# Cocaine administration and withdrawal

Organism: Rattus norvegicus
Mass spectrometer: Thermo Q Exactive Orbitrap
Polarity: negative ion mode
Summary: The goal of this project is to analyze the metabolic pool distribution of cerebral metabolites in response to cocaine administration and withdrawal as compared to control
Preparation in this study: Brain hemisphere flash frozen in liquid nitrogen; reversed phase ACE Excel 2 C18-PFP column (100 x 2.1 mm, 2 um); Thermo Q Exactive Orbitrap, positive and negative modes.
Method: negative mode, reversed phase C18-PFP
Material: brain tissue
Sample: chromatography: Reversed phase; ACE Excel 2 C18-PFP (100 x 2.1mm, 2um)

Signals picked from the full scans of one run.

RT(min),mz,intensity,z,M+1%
5.27,275.3,3.8e6,1,19
5.27,233.2,7.1e4,-,-
5.28,311.2,6.0e5,1,23
5.28,397.8,1.1e5,-,-
5.28,263.2,6.5e4,1,21
5.28,287.3,6.2e4,-,-
5.28,395.0,4.6e4,-,-
5.29,251.3,3.5e6,1,18
5.29,239.2,1.3e6,1,16
5.29,617.3,9.2e5,1,33
5.29,398.8,8.0e5,1,17
5.29,354.9,4.6e5,1,23
5.29,291.3,8.7e4,-,-
5.29,939.0,5.0e4,1,57
5.29,281.3,1.5e6,1,20
5.29,518.2,6.8e4,-,-
5.29,421.3,4.9e4,-,-
5.30,254.4,2.7e6,-,-
5.30,593.3,1.1e6,1,31
5.30,354.2,9.2e4,-,-
5.30,353.3,4.4e4,-,-
5.30,861.1,4.3e4,-,-
5.31,494.2,1.8e5,1,32
5.31,583.0,8.4e4,-,-
5.31,658.7,5.6e4,-,-
5.31,482.3,5.6e4,-,-
5.31,397.2,5.6e4,-,-
5.31,478.7,4.7e4,-,-
5.31,227.2,1.1e7,1,14
5.31,454.9,1.3e5,-,-
5.31,273.0,7.5e4,-,-
5.31,553.2,7.1e4,-,-
5.31,646.8,6.9e4,1,24
5.31,657.9,5.9e4,-,-
5.31,660.3,4.4e4,-,-
5.32,301.2,3.9e7,1,20
5.32,277.3,2.0e7,1,18
5.32,578.7,1.7e6,1,33
5.32,569.3,1.1e6,1,21
5.32,603.9,5.4e5,-,-
5.32,504.8,2.4e5,-,-
5.32,577.9,2.3e5,-,-
5.32,346.8,1.9e5,-,-
5.32,632.8,1.5e5,1,55
5.32,634.3,1.2e5,1,47
5.32,656.5,1.2e5,-,-
5.32,385.0,8.3e4,1,29
5.32,528.2,7.4e4,-,-
5.32,346.3,7.1e4,-,-
5.32,893.2,5.8e4,1,34
5.32,612.4,5.4e4,-,-
5.32,716.5,5.3e4,1,51
5.33,554.7,1.2e6,1,33
5.33,265.3,1.8e5,1,15
5.33,529.6,1.4e5,-,-
5.33,324.1,7.1e4,-,-
5.33,895.1,6.1e4,-,-
5.33,295.3,5.5e4,-,-
5.33,530.8,1.5e6,1,28
5.33,608.9,9.6e4,-,-
5.34,253.2,9.3e7,1,17
5.34,506.9,1.5e7,1,28
5.34,298.9,1.0e6,-,-
5.34,325.2,7.6e5,1,20
5.34,293.3,8.1e4,-,-
5.34,365.4,7.5e4,-,-
5.34,504.2,5.9e4,-,-
5.34,519.0,5.6e4,-,-
5.34,337.0,4.2e4,-,-
5.35,506.1,2.6e6,-,-
5.35,619.3,2.3e6,1,27
5.35,609.8,6.2e4,-,-
5.35,350.8,4.9e4,-,-
5.35,494.8,7.9e5,-,-
5.35,556.8,8.7e4,-,-
5.35,585.4,7.3e4,-,-
5.35,496.6,7.0e4,-,-
5.36,241.2,4.2e6,1,21
5.36,595.3,2.2e6,1,32
5.36,520.3,1.3e5,-,-
5.36,315.3,1.0e5,-,-
5.36,944.9,5.0e4,1,54
5.36,648.8,4.8e4,-,-
5.37,327.2,5.8e6,1,22
5.37,630.3,2.4e5,-,-
5.37,532.8,1.2e5,-,-
5.37,634.4,7.0e4,-,-
5.37,862.6,6.2e4,-,-
5.38,303.3,4.2e7,1,20
5.38,606.8,3.8e6,1,24
5.38,481.3,6.8e5,1,41
5.38,630.8,6.0e5,-,-
5.38,857.6,2.8e5,-,-
5.38,605.1,2.5e5,-,-
5.38,387.0,1.3e5,-,-
5.38,536.5,8.4e4,-,-
5.38,653.3,6.4e4,-,-
5.38,401.0,5.6e4,-,-
5.38,521.9,4.8e4,-,-
5.38,918.9,4.7e4,1,68
5.38,682.9,4.4e4,-,-
5.38,279.3,5.7e7,1,20
5.38,558.9,6.8e6,1,23
5.38,582.8,5.5e6,1,21
5.38,606.1,1.1e6,-,-
5.38,558.1,8.4e5,-,-
5.38,339.3,6.1e5,1,26
5.38,325.0,6.1e5,1,36
5.38,580.9,3.1e5,-,-
5.38,557.3,2.5e5,-,-
5.38,348.8,2.2e5,1,15
5.38,629.4,1.4e5,-,-
5.38,860.8,5.3e4,-,-
5.38,862.1,5.1e4,-,-
5.38,625.1,4.9e4,-,-
5.39,638.3,1.2e5,1,17
5.39,687.6,1.1e5,-,-
5.39,333.4,8.3e4,1,28
5.39,632.4,7.2e4,-,-
5.39,363.2,6.0e4,-,-
5.39,297.4,5.2e4,-,-
5.40,547.0,5.6e5,1,32
5.40,621.4,2.8e5,1,24
5.40,858.5,1.5e5,1,53
5.40,291.3,1.4e5,-,-
5.40,570.8,1.3e5,1,56
5.40,876.0,4.5e4,-,-
5.40,267.3,8.4e6,1,20
5.40,609.0,2.7e5,1,58
5.40,659.8,1.7e5,-,-
5.40,534.9,1.6e5,-,-
5.40,312.9,1.3e5,-,-
5.40,496.3,5.7e4,-,-
5.40,572.3,5.3e4,-,-
5.41,329.3,2.3e7,1,25
5.41,658.1,3.3e5,-,-
5.41,661.2,1.2e5,1,51
5.41,374.9,9.7e4,-,-
5.41,413.1,7.6e4,-,-
5.41,674.6,5.7e4,-,-
5.41,688.7,4.3e4,-,-
5.42,221.2,1.6e5,1,24
5.42,584.9,1.5e5,-,-
5.42,286.4,1.0e5,-,-
5.42,635.1,9.1e4,1,46
5.42,285.3,7.5e4,-,-
5.42,483.3,6.5e4,-,-
5.42,875.3,5.4e4,-,-
5.42,522.2,1.4e6,1,26
5.42,544.2,1.4e5,-,-
5.42,634.1,9.3e4,-,-
5.42,317.3,5.9e4,-,-
5.42,341.4,5.8e4,-,-
5.42,381.3,4.8e4,-,-
5.42,368.1,4.5e4,-,-
5.43,305.3,1.6e7,1,22
5.43,510.2,1.6e6,-,-
5.43,597.3,7.1e5,1,23
5.43,509.5,4.6e5,-,-
5.43,610.8,1.7e5,-,-
5.43,353.1,9.8e4,-,-
5.43,612.2,6.2e4,-,-
5.43,389.0,5.2e4,-,-
5.43,939.5,4.9e4,-,-
5.43,901.1,4.4e4,-,-
5.43,894.8,4.1e4,-,-
5.44,255.3,8.9e7,1,16
5.44,510.9,1.6e7,1,27
5.44,560.7,1.8e6,-,-
5.44,300.9,1.3e6,1,12
5.44,367.7,9.0e4,-,-
5.44,878.1,6.6e4,-,-
5.44,640.5,5.9e4,-,-
5.44,588.3,5.7e4,-,-
5.44,533.4,1.1e5,-,-
5.44,861.6,6.5e4,-,-
5.45,473.4,2.4e6,1,27
5.45,536.9,2.1e6,-,-
5.45,536.3,4.4e5,-,-
5.45,293.3,2.5e5,-,-
5.45,351.2,1.7e5,1,34
5.45,534.7,1.5e5,-,-
5.45,446.5,6.8e4,1,35
5.45,346.4,6.7e4,-,-
5.45,873.8,5.0e4,-,-
5.45,574.9,4.3e4,-,-
5.46,267.3,3.6e5,-,-
5.46,646.7,8.5e4,-,-
5.46,888.7,6.8e4,-,-
5.46,585.5,4.3e5,1,50
5.46,587.1,2.7e5,-,-
5.46,877.2,1.2e5,-,-
5.46,550.0,7.7e4,-,-
5.46,897.1,5.7e4,-,-
5.46,645.6,5.1e4,-,-
5.46,895.8,4.2e4,-,-
5.46,922.8,4.1e4,-,-
5.47,281.3,1.2e8,1,19
5.47,562.9,3.2e7,1,28
5.47,562.1,4.5e6,-,-
5.47,613.0,5.1e5,1,55
5.47,498.3,4.4e5,1,21
5.47,627.1,1.4e5,-,-
5.47,685.2,7.6e4,-,-
5.47,365.1,7.6e4,-,-
5.47,727.0,6.7e4,-,-
5.47,759.5,6.1e4,-,-
5.47,801.1,5.9e4,1,68
5.47,394.0,5.5e4,-,-
5.47,898.8,4.5e4,-,-
5.47,920.8,4.4e4,-,-
5.48,327.0,1.2e6,1,22
5.48,640.3,3.8e5,1,37
5.48,536.7,1.6e5,-,-
5.48,632.7,1.5e5,1,23
5.48,920.4,7.9e4,-,-
5.48,662.9,7.2e4,-,-
5.48,558.5,4.4e4,-,-
5.48,89.1,4.2e4,-,-
5.48,482.3,4.1e4,-,-
5.48,550.8,7.2e5,1,26
5.48,835.6,1.2e5,1,31
5.48,279.3,8.6e4,-,-
5.48,393.3,7.3e4,-,-
5.49,331.3,5.8e6,1,23
5.49,345.3,2.6e5,-,-
5.49,552.2,1.3e5,-,-
5.50,271.3,1.5e5,-,-
5.50,833.5,6.8e5,1,50
5.50,248.3,1.9e5,1,26
5.50,874.9,5.4e4,-,-
5.50,860.9,4.6e4,-,-
5.51,450.3,3.8e5,1,26
5.51,319.3,1.6e5,-,-
5.51,855.3,7.9e4,1,40
5.51,901.3,4.5e4,-,-
5.51,873.5,4.3e4,-,-
5.52,269.3,6.0e6,1,19
5.52,307.3,1.6e6,1,24
5.52,205.2,9.2e5,1,15
5.52,314.9,1.2e5,1,28
5.52,888.3,5.6e4,-,-
5.52,352.9,5.5e4,-,-
5.53,476.3,9.4e4,1,32
5.54,357.3,1.5e5,1,33
5.54,876.3,5.1e4,-,-
5.55,295.3,1.3e6,1,20
5.56,500.3,3.4e5,1,28
5.57,902.3,5.2e4,-,-
5.57,850.6,4.4e4,-,-
5.58,318.6,2.6e7,1,20
5.58,476.3,6.6e5,1,18
5.58,364.2,3.4e5,1,24
5.58,635.5,1.4e5,-,-
5.58,416.3,6.8e4,-,-
5.58,897.4,4.5e4,-,-
5.59,317.6,5.2e6,-,-
5.59,316.8,9.4e5,-,-
5.59,637.5,8.2e5,1,42
5.59,636.4,3.8e5,-,-
5.59,315.7,1.0e5,-,-
5.59,363.3,1.0e5,-,-
5.59,559.5,7.1e4,-,-
5.59,650.5,5.8e4,1,40
5.59,659.6,5.6e4,1,64
5.59,658.9,4.2e4,-,-
5.59,601.7,3.4e5,-,-
5.59,602.4,2.2e5,-,-
5.59,649.7,4.6e4,-,-
5.59,334.4,4.5e4,1,22
5.60,602.2,2.2e5,-,-
5.60,603.2,1.5e5,1,20
5.60,600.3,5.4e4,-,-
5.60,354.4,5.0e4,-,-
5.60,565.0,4.1e4,-,-
5.61,283.3,5.2e7,1,18
5.61,328.9,4.9e5,1,25
5.61,569.0,1.9e5,-,-
5.61,616.1,1.7e5,1,40
5.61,353.4,1.2e5,-,-
5.61,367.0,7.4e4,1,26
5.61,628.8,5.9e4,-,-
5.61,566.8,3.1e6,-,-
5.61,615.1,1.5e5,-,-
5.61,445.4,1.3e5,-,-
5.61,629.3,7.1e4,1,32
5.61,899.0,6.5e4,1,49
5.61,381.1,5.9e4,1,31
5.61,832.6,5.6e4,-,-
5.61,922.8,4.4e4,1,50
5.61,395.6,4.2e4,-,-
5.62,873.6,5.0e4,-,-
5.62,653.4,4.5e4,-,-
5.63,346.4,7.1e4,-,-
5.63,883.5,1.3e5,1,54
5.63,592.0,4.7e4,1,39
5.65,784.4,6.4e4,1,41
5.65,359.3,5.1e4,1,24
5.66,309.3,1.1e6,1,22
5.66,478.3,3.3e5,1,23
5.66,275.2,5.4e4,1,29
5.66,392.8,4.8e4,-,-
5.66,561.8,4.3e4,-,-
5.67,363.2,9.9e4,1,24
5.67,295.4,5.2e4,1,27
5.68,554.0,1.2e5,1,36
5.68,568.0,1.1e5,1,25
5.69,297.3,2.4e5,1,21
5.69,452.3,1.7e5,1,24
5.69,554.1,1.1e5,1,39
5.74,478.3,2.1e6,1,24
5.74,297.3,3.9e5,1,21
5.74,957.0,2.2e5,1,39
5.74,561.8,1.1e5,1,42
5.74,583.9,5.7e4,1,50
5.74,796.2,5.6e4,-,-
5.74,979.5,5.3e4,1,61
5.75,618.0,1.3e5,1,32
5.75,604.1,1.2e5,1,36
5.75,695.4,8.8e4,1,39
5.78,859.5,2.3e5,1,50
5.78,580.1,1.2e5,1,41
5.78,594.0,8.0e4,1,46
5.79,389.2,5.3e5,1,26
5.79,283.2,3.5e5,1,21
5.79,301.2,1.9e5,1,20
5.79,315.2,6.7e4,1,15
5.79,407.2,5.8e4,1,28
5.79,418.6,5.6e4,1,23
5.79,375.2,4.7e4,1,21
5.80,374.8,5.2e4,-,-
5.82,888.4,4.4e4,-,-
5.83,645.6,5.0e4,-,-
5.84,277.3,5.2e5,1,21
5.84,394.8,2.2e5,-,-
5.84,365.2,2.1e5,1,21
5.84,350.9,2.0e5,1,15
5.84,259.3,1.6e5,1,21
5.85,820.2,8.0e4,-,-
5.88,311.4,1.6e6,1,26
5.90,356.9,5.0e4,1,23
5.91,631.5,1.4e5,1,49
5.91,400.9,5.0e4,1,31
5.91,253.3,4.8e5,1,17
5.91,283.3,1.9e5,1,17
5.91,370.8,1.4e5,1,24
5.91,326.9,1.2e5,-,-
5.92,582.1,5.0e4,1,37
5.95,556.1,1.0e5,1,31
5.95,570.0,9.6e4,1,30
5.95,415.2,9.6e4,1,42
5.96,834.0,6.3e4,-,-
5.96,480.4,3.9e5,1,30
5.96,367.4,1.3e5,1,30
5.98,976.2,4.4e4,1,36
5.98,377.0,2.3e5,1,20
5.99,391.2,7.3e5,1,28
5.99,303.3,6.0e5,1,24
5.99,285.3,4.9e5,1,25
5.99,420.5,2.5e5,1,18
5.99,965.2,1.7e5,1,50
5.99,409.0,1.1e5,1,27
5.99,317.2,9.8e4,1,20
5.99,859.6,4.7e4,-,-
5.99,376.2,4.2e4,-,-
6.00,565.6,7.4e4,-,-
6.00,355.3,4.1e4,1,31
6.01,979.2,7.9e4,-,-
6.02,665.9,4.2e4,-,-
6.02,596.0,2.4e5,1,24
6.02,582.1,2.3e5,1,32
6.03,279.3,9.1e5,1,19
6.04,396.9,3.0e5,1,24
6.04,353.0,2.6e5,1,23
6.04,876.4,1.0e5,-,-
6.04,659.6,9.0e4,1,55
6.04,352.3,4.5e4,-,-
6.06,325.3,6.3e4,1,22
6.07,564.6,1.6e5,-,-
6.08,877.4,5.5e4,-,-
6.08,446.5,6.0e4,1,39
6.09,417.3,1.5e5,1,28
6.09,329.3,5.5e4,-,-
6.11,874.8,7.8e4,-,-
6.14,925.2,1.9e5,1,47
6.15,936.2,6.1e4,-,-
6.16,653.4,4.5e4,-,-
6.17,889.3,5.2e4,-,-
6.18,409.4,1.5e5,1,35
6.18,717.6,8.7e4,1,41
6.18,800.1,7.0e4,-,-
6.18,305.3,6.5e4,1,23
6.20,875.3,9.6e4,-,-
6.20,864.2,6.3e4,1,21
6.21,716.6,1.5e5,-,-
6.21,863.6,9.0e4,-,-
6.23,876.3,6.2e4,-,-
6.23,715.9,4.8e4,-,-
6.23,536.6,9.0e4,1,45
6.28,400.9,5.1e4,-,-
